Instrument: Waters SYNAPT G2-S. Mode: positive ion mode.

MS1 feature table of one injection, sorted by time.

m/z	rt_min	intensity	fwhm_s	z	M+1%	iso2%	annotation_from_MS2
568.279	5.36	7.0e3	20	-	-	-
113.964	5.36	3.9e3	174	-	-	-
175.075	5.36	2.8e3	25	-	-	-
288.216	5.36	2.2e3	15	-	-	-
346.095	5.42	3.6e5	12	1	18	30
707.396	5.42	4.2e3	12	-	-	-
431.188	5.42	3.4e3	20	-	-	-
221.154	5.48	2.9e3	16	-	-	-
286.201	5.56	2.6e4	26	-	-	-
421.146	5.56	5.1e3	16	-	-	-
698.349	5.70	2.2e3	25	-	-	-
271.062	5.70	2.2e3	24	-	-	-
679.363	5.76	2.1e4	38	-	-	-
847.441	5.76	6.9e3	25	-	-	-
634.353	5.76	4.3e3	22	-	-	-
345.188	5.76	4.1e3	26	-	-	-
725.377	5.76	2.5e3	33	-	-	-
736.378	5.76	2.3e3	22	-	-	-
838.426	5.76	2.1e3	26	-	-	-
611.323	5.85	7.0e3	21	-	-	-
298.201	5.85	5.6e3	30	-	-	-
719.356	5.85	3.6e3	17	-	-	-
643.345	5.85	3.2e3	21	-	-	-
811.405	5.85	3.0e3	38	-	-	-
721.362	5.85	2.8e3	33	-	-	-
722.376	5.85	2.6e3	30	-	-	-
203.107	5.85	2.5e3	41	-	-	-
735.376	5.85	2.5e3	21	-	-	-
330.227	5.91	1.4e5	26	-	-	-
331.227	5.91	8.4e4	17	1	18	-
489.246	5.91	1.4e4	26	-	-	-
821.428	5.91	3.4e3	30	-	-	-
789.415	5.91	2.2e3	38	-	-	-
727.395	5.97	1.3e4	21	-	-	-
372.237	5.97	1.1e4	17	-	-	-
787.421	5.97	5.7e3	12	-	-	-
223.095	5.97	5.0e3	33	-	-	-
166.086	5.97	3.0e3	47	-	-	-
249.112	6.05	4.3e4	17	-	-	-
253.143	6.05	1.8e4	21	-	-	-
830.426	6.05	2.1e3	30	-	-	-
310.201	6.11	2.1e6	17	1	17	-	C17H28NO4+
251.127	6.11	6.0e4	17	1	15	-
455.187	6.11	1.7e4	21	-	-	-
219.101	6.11	1.2e4	22	-	-	-
149.097	6.11	8.6e3	22	-	-	-
121.102	6.11	8.4e3	26	-	-	-
131.086	6.11	6.6e3	30	-	-	-
247.094	6.11	5.1e3	35	-	-	-
332.184	6.11	4.2e3	30	-	-	-
287.200	6.11	3.7e3	21	-	-	-
105.070	6.11	3.6e3	71	-	-	-
245.116	6.11	3.0e3	21	-	-	-
291.119	6.20	1.3e4	17	-	-	-
288.159	6.20	1.2e4	17	-	-	-
330.099	6.20	6.5e3	22	-	-	-
237.110	6.20	3.3e3	30	-	-	-
219.138	6.20	2.5e3	85	-	-	-
331.227	6.26	2.6e4	25	-	-	-
293.172	6.26	1.1e4	12	-	-	-
297.167	6.26	1.1e4	17	-	-	-
273.109	6.26	6.7e3	26	-	-	-
457.203	6.26	6.3e3	33	-	-	-
282.111	6.26	6.0e3	42	-	-	-
133.102	6.26	4.4e3	55	-	-	-
109.102	6.26	3.8e3	30	-	-	-
233.154	6.26	2.6e3	46	-	-	-
141.070	6.26	2.2e3	71	-	-	-
358.258	6.34	5.2e4	16	-	-	-
281.173	6.34	4.6e4	16	-	-	-
505.239	6.34	1.6e4	21	-	-	-
253.195	6.34	7.8e3	25	-	-	-
790.412	6.34	7.2e3	26	-	-	-
223.169	6.34	7.1e3	16	-	-	-
411.161	6.34	7.1e3	47	-	-	-
233.116	6.34	5.3e3	38	-	-	-
360.184	6.34	4.0e3	30	-	-	-
151.112	6.34	3.1e3	51	-	-	-
335.042	6.34	3.0e3	25	-	-	-
835.439	6.34	2.5e3	63	-	-	-
115.055	6.34	2.4e3	33	-	-	-
395.240	6.34	2.3e3	59	-	-	-
314.106	6.40	1.9e6	12	-	-	-
300.217	6.40	9.3e4	17	1	33	-
430.294	6.40	1.1e4	25	-	-	-
396.272	6.40	8.8e3	38	-	-	-
241.144	6.40	8.4e3	16	-	-	-
412.284	6.40	6.0e3	46	-	-	-
159.117	6.40	3.7e3	73	-	-	-
145.102	6.40	3.1e3	92	-	-	-
139.112	6.40	2.7e3	21	-	-	-
249.184	6.40	2.5e3	50	-	-	-
355.263	6.47	6.8e4	16	-	-	-
373.273	6.47	4.2e4	21	1	26	-
279.157	6.47	1.4e4	30	1	18	-
337.252	6.47	1.2e4	21	-	-	-
277.141	6.47	1.1e4	16	-	-	-
177.055	6.47	7.5e3	21	-	-	-
293.136	6.47	6.6e3	26	-	-	-
237.148	6.47	6.0e3	16	-	-	-
